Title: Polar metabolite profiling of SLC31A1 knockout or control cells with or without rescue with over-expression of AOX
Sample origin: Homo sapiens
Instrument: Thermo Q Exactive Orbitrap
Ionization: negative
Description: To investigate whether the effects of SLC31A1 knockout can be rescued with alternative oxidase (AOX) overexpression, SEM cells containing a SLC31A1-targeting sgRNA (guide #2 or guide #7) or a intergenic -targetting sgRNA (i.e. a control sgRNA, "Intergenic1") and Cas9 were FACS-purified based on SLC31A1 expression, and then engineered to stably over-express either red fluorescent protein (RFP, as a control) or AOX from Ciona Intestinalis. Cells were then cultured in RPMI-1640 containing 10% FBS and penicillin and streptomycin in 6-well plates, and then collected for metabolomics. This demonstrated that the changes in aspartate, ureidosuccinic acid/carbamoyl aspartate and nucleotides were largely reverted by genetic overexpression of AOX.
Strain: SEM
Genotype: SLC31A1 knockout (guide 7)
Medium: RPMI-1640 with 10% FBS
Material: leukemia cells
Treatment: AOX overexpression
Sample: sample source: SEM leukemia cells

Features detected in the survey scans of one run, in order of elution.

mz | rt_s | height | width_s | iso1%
334.047 | 531 | 4.1e5 | 4 | -
471.071 | 532 | 3.8e5 | 10 | -
381.049 | 532 | 1.4e5 | 6 | -
264.073 | 532 | 3.8e5 | 16 | 5
345.083 | 532 | 3.8e5 | 4 | -
544.070 | 532 | 3.7e5 | 7 | -
279.072 | 532 | 3.5e5 | 4 | -
275.013 | 532 | 2.8e5 | 4 | -
409.009 | 532 | 2.7e5 | 4 | -
693.124 | 534 | 1.4e5 | 10 | 24
347.060 | 534 | 6.8e5 | 12 | -
229.977 | 534 | 6.6e5 | 4 | -
354.065 | 534 | 3.1e5 | 4 | -
467.107 | 534 | 2.7e5 | 12 | -
95.014 | 535 | 4.3e5 | 27 | -
678.140 | 535 | 2.9e5 | 6 | -
131.035 | 537 | 1.3e6 | 21 | -
253.002 | 537 | 8.9e5 | 4 | -
463.110 | 537 | 2.3e5 | 4 | -
339.960 | 537 | 2.3e5 | 9 | -
423.079 | 538 | 6.8e5 | 21 | 12
570.999 | 538 | 6.8e5 | 3 | -
363.038 | 538 | 3.4e5 | 4 | -
259.985 | 538 | 3.1e5 | 4 | -
319.049 | 538 | 2.5e5 | 4 | -
272.089 | 540 | 5.2e5 | 19 | 6
166.044 | 540 | 5.0e5 | 16 | -
350.049 | 540 | 2.6e5 | 7 | -
663.108 | 540 | 2.1e5 | 7 | 15
557.057 | 540 | 1.8e5 | 4 | -
392.092 | 541 | 5.2e5 | 15 | -
213.982 | 541 | 4.9e5 | 51 | -
319.068 | 541 | 2.9e5 | 4 | -
226.019 | 541 | 2.7e5 | 7 | -
307.990 | 542 | 1.9e5 | 9 | -
572.003 | 542 | 1.3e5 | 9 | -
308.981 | 542 | 1.2e5 | 7 | -
506.086 | 542 | 9.2e4 | 12 | -
571.054 | 542 | 7.2e4 | 43 | -
838.142 | 543 | 5.9e5 | 9 | -
334.077 | 543 | 5.2e5 | 53 | -
379.070 | 543 | 5.1e5 | 3 | 11
332.076 | 543 | 4.7e5 | 43 | -
301.057 | 543 | 4.1e5 | 11 | -
261.073 | 543 | 3.8e5 | 7 | 4
395.084 | 543 | 2.9e5 | 18 | 8
540.053 | 543 | 2.3e5 | 12 | -
351.093 | 543 | 2.2e5 | 15 | -
371.084 | 543 | 2.2e5 | 10 | -
394.064 | 543 | 2.0e5 | 6 | -
256.237 | 543 | 1.9e5 | 6 | -
246.034 | 543 | 1.7e5 | 4 | -
302.053 | 543 | 1.7e5 | 4 | -
257.982 | 544 | 1.3e6 | 6 | -
397.966 | 544 | 2.0e5 | 9 | -
276.988 | 544 | 8.6e4 | 9 | -
395.020 | 544 | 7.7e4 | 7 | -
260.993 | 544 | 7.6e4 | 10 | -
350.977 | 544 | 7.1e4 | 9 | -
379.089 | 544 | 8.5e5 | 11 | -
181.992 | 544 | 4.8e5 | 18 | -
425.095 | 544 | 4.3e5 | 23 | -
441.089 | 544 | 4.1e5 | 21 | -
337.078 | 544 | 3.5e5 | 9 | -
349.079 | 544 | 3.3e5 | 3 | -
574.036 | 544 | 3.2e5 | 4 | 13
365.055 | 544 | 3.0e5 | 4 | -
499.095 | 544 | 2.1e5 | 4 | -
508.083 | 544 | 1.8e5 | 4 | -
281.052 | 544 | 1.6e5 | 15 | -
465.092 | 544 | 1.4e5 | 4 | -
182.010 | 546 | 1.2e6 | 21 | -
131.046 | 546 | 1.1e6 | 12 | -
573.032 | 546 | 8.0e5 | 9 | -
229.977 | 546 | 7.8e5 | 12 | -
175.000 | 546 | 7.5e5 | 10 | -
293.052 | 546 | 5.6e5 | 28 | -
219.051 | 546 | 5.6e5 | 13 | -
291.036 | 546 | 5.6e5 | 9 | 33
396.999 | 546 | 5.4e5 | 11 | 12
130.023 | 546 | 5.0e5 | 10 | -
662.105 | 546 | 4.1e5 | 14 | -
405.068 | 546 | 3.8e5 | 28 | -
141.020 | 546 | 3.6e5 | 13 | -
165.020 | 546 | 3.6e5 | 7 | -
369.057 | 546 | 3.3e5 | 37 | -
139.023 | 546 | 3.3e5 | 30 | -
133.014 | 546 | 2.8e5 | 16 | -
407.013 | 546 | 2.7e5 | 9 | -
381.069 | 546 | 2.4e5 | 12 | -
366.069 | 546 | 2.2e5 | 7 | -
393.068 | 546 | 2.2e5 | 3 | -
234.992 | 546 | 2.1e5 | 37 | -
279.061 | 546 | 2.1e5 | 33 | -
431.064 | 546 | 1.8e5 | 4 | -
233.031 | 546 | 1.7e5 | 4 | -
262.065 | 546 | 1.7e5 | 6 | -
529.084 | 546 | 1.6e5 | 4 | -
442.093 | 546 | 1.6e5 | 4 | -
465.069 | 546 | 1.4e5 | 4 | -
188.057 | 547 | 5.2e5 | 10 | -
309.019 | 547 | 5.2e5 | 12 | -
309.047 | 547 | 3.2e5 | 33 | -
317.033 | 547 | 1.7e5 | 21 | -
481.084 | 547 | 1.6e5 | 4 | -
243.051 | 547 | 1.6e5 | 4 | -
271.046 | 547 | 1.3e5 | 3 | -
593.120 | 547 | 1.2e5 | 36 | -
461.075 | 549 | 1.4e6 | 27 | 16
393.049 | 549 | 9.5e5 | 28 | -
287.041 | 549 | 5.9e5 | 10 | -
197.007 | 549 | 5.3e5 | 27 | -
408.060 | 549 | 4.6e5 | 7 | -
507.080 | 549 | 4.2e5 | 24 | -
460.079 | 549 | 4.0e5 | 26 | -
223.046 | 549 | 2.5e5 | 10 | -
345.059 | 549 | 2.3e5 | 13 | -
411.105 | 549 | 2.0e5 | 36 | -
365.055 | 549 | 2.0e5 | 10 | -
407.064 | 549 | 2.0e5 | 6 | -
227.202 | 549 | 1.8e5 | 6 | -
253.057 | 549 | 1.7e5 | 4 | -
463.111 | 549 | 1.7e5 | 4 | -
310.078 | 549 | 1.4e5 | 4 | -
468.101 | 549 | 1.3e5 | 16 | -
378.074 | 549 | 1.3e5 | 12 | -
459.044 | 549 | 1.2e5 | 3 | -
419.064 | 549 | 1.1e5 | 4 | -
317.052 | 549 | 1.1e5 | 4 | -
309.083 | 550 | 1.3e5 | 30 | -
80.965 | 550 | 1.2e6 | 427 | -
278.060 | 550 | 9.6e5 | 37 | -
130.015 | 550 | 3.3e5 | 42 | -
136.040 | 550 | 2.5e5 | 116 | -
248.974 | 550 | 1.9e5 | 6 | -
433.062 | 550 | 1.5e5 | 9 | -
114.028 | 550 | 1.4e5 | 10 | -
275.013 | 550 | 1.4e5 | 4 | -
387.067 | 550 | 1.3e5 | 4 | -
575.109 | 550 | 1.3e5 | 19 | -
264.161 | 550 | 1.3e5 | 4 | -
367.090 | 550 | 1.2e5 | 46 | -
409.009 | 550 | 1.2e5 | 4 | -
350.063 | 550 | 1.0e5 | 4 | -
292.068 | 551 | 3.6e5 | 19 | -
337.042 | 552 | 4.1e5 | 21 | 10
138.002 | 552 | 3.8e5 | 30 | -
331.031 | 552 | 3.3e5 | 9 | -
392.053 | 552 | 2.4e5 | 19 | -
505.064 | 552 | 1.9e5 | 12 | -
246.023 | 552 | 1.8e5 | 4 | -
451.073 | 552 | 1.4e5 | 4 | -
555.122 | 552 | 1.3e5 | 4 | -
262.057 | 552 | 1.3e5 | 10 | -
88.040 | 552 | 1.2e5 | 9 | -
452.078 | 552 | 1.0e5 | 4 | -
372.032 | 552 | 9.9e4 | 42 | -
476.076 | 552 | 8.9e4 | 3 | -
395.065 | 553 | 2.9e5 | 18 | -
175.090 | 553 | 1.5e6 | 16 | -
175.037 | 553 | 9.8e5 | 10 | -
139.004 | 553 | 4.1e5 | 19 | -
187.025 | 553 | 4.0e5 | 13 | -
259.046 | 553 | 3.8e5 | 25 | 5
427.075 | 553 | 1.5e5 | 6 | -
493.064 | 553 | 1.3e5 | 4 | -
232.946 | 553 | 1.1e5 | 4 | -
592.119 | 553 | 8.7e4 | 4 | -
310.023 | 553 | 8.5e4 | 15 | -
365.074 | 553 | 8.5e4 | 4 | -
618.104 | 553 | 7.7e4 | 6 | -
316.036 | 553 | 7.7e4 | 4 | -
370.061 | 553 | 7.3e4 | 4 | -
376.042 | 554 | 3.4e5 | 22 | 25
465.069 | 554 | 8.8e4 | 4 | -
361.023 | 555 | 4.7e5 | 15 | -
221.031 | 555 | 4.4e5 | 7 | -
295.068 | 555 | 4.3e5 | 27 | 20
324.066 | 555 | 3.6e5 | 31 | -
349.042 | 555 | 3.5e5 | 22 | -
177.004 | 555 | 2.6e5 | 12 | -
142.015 | 555 | 2.2e5 | 27 | -
110.991 | 555 | 1.8e5 | 12 | -
355.052 | 555 | 1.2e5 | 7 | -
319.079 | 555 | 1.0e5 | 6 | -
497.078 | 555 | 1.0e5 | 16 | -
293.071 | 555 | 1.0e5 | 6 | -
366.989 | 555 | 8.7e4 | 4 | -
390.017 | 555 | 8.7e4 | 4 | -
521.061 | 555 | 8.5e4 | 3 | -
273.093 | 555 | 8.3e4 | 4 | -
332.036 | 555 | 7.3e4 | 4 | -
415.052 | 555 | 6.9e4 | 4 | -
307.055 | 555 | 6.7e4 | 4 | -
175.043 | 556 | 6.6e5 | 7 | -
175.051 | 556 | 5.9e5 | 9 | -
251.041 | 556 | 3.6e5 | 23 | -
322.051 | 556 | 2.1e5 | 22 | -
137.025 | 556 | 2.0e5 | 24 | -
523.075 | 556 | 1.5e5 | 16 | -
254.992 | 556 | 1.5e5 | 7 | -
439.111 | 556 | 1.1e5 | 6 | -
537.111 | 556 | 9.1e4 | 7 | -
262.066 | 556 | 8.5e4 | 6 | -
428.953 | 556 | 7.8e4 | 19 | -
88.004 | 558 | 4.5e5 | 350 | -
221.031 | 558 | 3.4e5 | 3 | -
208.986 | 558 | 2.1e5 | 6 | -
100.012 | 558 | 1.4e5 | 7 | -
297.048 | 558 | 1.3e5 | 4 | -
275.093 | 558 | 1.0e5 | 7 | -
74.025 | 559 | 4.9e5 | 21 | -
189.004 | 559 | 2.6e5 | 10 | -
278.999 | 559 | 2.3e5 | 22 | -
377.074 | 559 | 2.1e5 | 23 | -
93.035 | 559 | 2.1e5 | 86 | -
394.064 | 559 | 1.9e5 | 23 | -
289.057 | 559 | 1.5e5 | 27 | -
451.092 | 559 | 1.4e5 | 16 | -
253.057 | 559 | 1.3e5 | 4 | -
488.074 | 559 | 1.2e5 | 7 | -
521.115 | 559 | 9.7e4 | 4 | -
313.078 | 559 | 8.0e4 | 6 | -
371.064 | 559 | 7.6e4 | 4 | -
276.988 | 559 | 7.2e4 | 4 | -
515.090 | 560 | 6.7e4 | 18 | -
76.970 | 561 | 5.1e5 | 143 | -
363.058 | 561 | 2.5e5 | 17 | -
123.009 | 561 | 2.0e5 | 22 | -
153.020 | 561 | 1.9e5 | 28 | -
116.983 | 561 | 1.9e5 | 9 | -
96.009 | 561 | 1.8e5 | 31 | -
381.105 | 561 | 1.5e5 | 37 | -
198.986 | 561 | 1.4e5 | 36 | -
327.034 | 561 | 1.3e5 | 22 | -
171.140 | 561 | 1.3e5 | 9 | -
207.051 | 561 | 1.3e5 | 7 | -
237.093 | 561 | 1.2e5 | 4 | -
417.067 | 561 | 8.1e4 | 27 | -
322.981 | 561 | 7.6e4 | 16 | -
436.024 | 561 | 7.1e4 | 4 | -
281.249 | 561 | 7.0e4 | 4 | -
129.039 | 562 | 2.9e5 | 13 | -
336.066 | 562 | 2.5e5 | 15 | -
145.051 | 562 | 2.2e5 | 10 | -
273.025 | 562 | 2.0e5 | 12 | -
115.077 | 562 | 1.7e5 | 81 | -
177.041 | 562 | 1.6e5 | 10 | -
265.020 | 562 | 1.5e5 | 7 | -
322.079 | 562 | 1.4e5 | 8 | -
153.991 | 562 | 1.4e5 | 7 | -
402.105 | 562 | 1.1e5 | 7 | -
226.036 | 562 | 1.0e5 | 7 | -
503.104 | 562 | 8.4e4 | 2 | -
407.045 | 562 | 8.1e4 | 7 | -
445.099 | 563 | 6.9e4 | 6 | -
152.060 | 564 | 9.7e5 | 12 | -
102.056 | 564 | 5.9e5 | 13 | -
104.035 | 564 | 2.9e5 | 15 | -
168.028 | 564 | 2.5e5 | 10 | -
147.043 | 564 | 1.8e5 | 7 | -
113.036 | 564 | 1.6e5 | 6 | -
100.988 | 564 | 1.6e5 | 12 | -
345.046 | 564 | 1.2e5 | 4 | -
286.920 | 564 | 1.1e5 | 63 | -
206.031 | 564 | 9.9e4 | 6 | -
241.036 | 564 | 8.8e4 | 7 | -
259.985 | 564 | 8.1e4 | 7 | -
86.025 | 564 | 7.6e4 | 7 | -
315.082 | 564 | 7.3e4 | 4 | -
426.956 | 565 | 6.9e5 | 20 | -
112.988 | 565 | 1.1e6 | 30 | -
174.999 | 565 | 2.9e5 | 7 | -
229.036 | 565 | 2.6e5 | 12 | -
344.061 | 565 | 2.5e5 | 9 | -
390.081 | 565 | 2.1e5 | 9 | -
319.049 | 565 | 1.9e5 | 7 | -
159.030 | 565 | 1.7e5 | 15 | -
108.042 | 565 | 1.7e5 | 6 | -
219.034 | 565 | 1.5e5 | 6 | -
360.026 | 565 | 1.4e5 | 8 | -
87.045 | 565 | 1.3e5 | 13 | -
279.073 | 565 | 1.2e5 | 9 | -
402.049 | 565 | 1.1e5 | 7 | -
129.031 | 565 | 1.1e5 | 12 | -
166.055 | 565 | 1.0e5 | 10 | -
471.027 | 565 | 8.8e4 | 4 | -
242.176 | 565 | 8.6e4 | 4 | -
406.072 | 565 | 8.5e4 | 15 | -
321.083 | 566 | 2.0e5 | 34 | -
214.049 | 567 | 9.4e5 | 10 | -
88.988 | 567 | 3.8e5 | 69 | -
201.041 | 567 | 2.9e5 | 33 | -
98.025 | 567 | 2.5e5 | 165 | -
203.020 | 567 | 2.2e5 | 19 | -
477.070 | 567 | 2.0e5 | 27 | -
227.961 | 567 | 1.4e5 | 9 | -
112.004 | 567 | 1.1e5 | 6 | -
426.098 | 567 | 1.0e5 | 6 | -
168.013 | 567 | 1.0e5 | 6 | -
151.004 | 567 | 9.0e4 | 12 | -
534.123 | 568 | 5.2e5 | 8 | 24
130.051 | 568 | 3.0e5 | 25 | -
261.073 | 568 | 2.3e5 | 9 | -
427.959 | 568 | 1.6e5 | 20 | -
109.041 | 568 | 1.5e5 | 12 | -
172.026 | 568 | 1.1e5 | 13 | -
325.068 | 568 | 8.9e4 | 6 | -
154.994 | 568 | 8.8e4 | 9 | -
185.969 | 568 | 8.4e4 | 12 | -
231.015 | 568 | 8.3e4 | 7 | -
381.982 | 568 | 8.2e4 | 49 | -
609.116 | 568 | 6.8e4 | 4 | -
245.063 | 570 | 1.6e5 | 10 | -
389.035 | 570 | 1.5e5 | 30 | -
200.986 | 570 | 1.3e5 | 19 | -
151.994 | 570 | 1.3e5 | 22 | -
397.099 | 570 | 8.0e4 | 10 | -
262.066 | 570 | 7.0e4 | 4 | -
175.089 | 571 | 4.4e5 | 7 | -
154.028 | 571 | 2.9e5 | 12 | -
358.092 | 571 | 1.9e5 | 9 | -
114.020 | 571 | 1.6e5 | 24 | -
535.028 | 571 | 1.3e5 | 21 | -
116.983 | 571 | 1.2e5 | 13 | -
401.017 | 571 | 1.1e5 | 15 | -
161.046 | 571 | 1.1e5 | 13 | -
144.031 | 571 | 9.5e4 | 24 | -
280.983 | 571 | 6.7e4 | 10 | -
168.043 | 573 | 7.9e5 | 12 | -
550.118 | 573 | 6.1e5 | 9 | 28
205.036 | 573 | 3.1e5 | 16 | -
218.036 | 573 | 2.2e5 | 10 | -
225.065 | 573 | 2.1e5 | 3 | -
200.998 | 573 | 2.1e5 | 31 | -
733.188 | 573 | 1.2e5 | 6 | -
242.080 | 573 | 1.2e5 | 11 | -
120.999 | 573 | 1.2e5 | 30 | -
375.090 | 573 | 1.1e5 | 7 | 13
112.999 | 573 | 1.1e5 | 7 | -
171.067 | 573 | 1.1e5 | 9 | -
345.046 | 573 | 9.9e4 | 11 | -
280.036 | 573 | 9.2e4 | 7 | -
228.064 | 573 | 9.1e4 | 10 | -
112.040 | 573 | 8.9e4 | 7 | -
329.113 | 573 | 8.5e4 | 9 | -
172.959 | 573 | 7.9e4 | 7 | -
237.062 | 573 | 7.6e4 | 4 | -
137.041 | 574 | 8.4e5 | 10 | -
132.030 | 574 | 7.1e5 | 10 | -
122.985 | 574 | 3.1e5 | 13 | -
72.993 | 574 | 2.6e5 | 34 | -
139.023 | 574 | 2.6e5 | 114 | -
152.012 | 574 | 2.0e5 | 13 | -
197.977 | 574 | 1.6e5 | 10 | -
95.962 | 574 | 1.3e5 | 10 | -
167.035 | 574 | 1.2e5 | 19 | -
125.995 | 574 | 8.8e4 | 13 | -
386.067 | 575 | 5.8e5 | 21 | 22
374.087 | 575 | 5.8e5 | 13 | -
686.126 | 575 | 3.3e5 | 9 | 29
154.003 | 575 | 2.0e5 | 12 | -
118.999 | 575 | 1.5e5 | 18 | -
115.040 | 575 | 1.3e5 | 24 | -
157.087 | 575 | 1.2e5 | 6 | -
146.024 | 575 | 9.7e4 | 7 | -
286.051 | 575 | 8.8e4 | 4 | -
588.097 | 575 | 7.1e4 | 10 | -
90.028 | 575 | 7.0e4 | 7 | -
267.072 | 577 | 5.0e5 | 21 | -
331.049 | 577 | 1.9e5 | 10 | -
276.045 | 577 | 1.4e5 | 25 | -
283.068 | 577 | 1.3e5 | 18 | -
123.999 | 577 | 1.5e6 | 22 | -
319.031 | 577 | 1.0e6 | 15 | 20
307.065 | 577 | 9.0e5 | 10 | 11
566.115 | 577 | 3.1e5 | 18 | -
393.068 | 577 | 2.8e5 | 26 | -
568.131 | 577 | 2.0e5 | 15 | -
153.990 | 577 | 1.9e5 | 10 | -
207.051 | 577 | 1.6e5 | 39 | -
469.085 | 577 | 1.5e5 | 15 | -
213.002 | 577 | 1.5e5 | 30 | -
525.037 | 577 | 1.2e5 | 12 | 12
431.078 | 577 | 1.1e5 | 15 | -
475.067 | 577 | 1.1e5 | 18 | -
154.048 | 577 | 8.4e4 | 9 | -
164.989 | 577 | 8.2e4 | 9 | -
312.086 | 577 | 7.3e4 | 16 | -
421.100 | 577 | 7.1e4 | 6 | -
249.062 | 578 | 4.2e5 | 23 | 16
78.959 | 578 | 4.4e5 | 9 | -
251.024 | 578 | 2.6e5 | 10 | -
191.010 | 578 | 2.5e5 | 15 | -
433.081 | 578 | 2.0e5 | 23 | -
197.977 | 578 | 1.7e5 | 4 | -
137.036 | 578 | 1.7e5 | 31 | -
405.086 | 578 | 1.3e5 | 13 | -
297.083 | 578 | 1.1e5 | 10 | -
306.066 | 578 | 9.7e4 | 7 | -
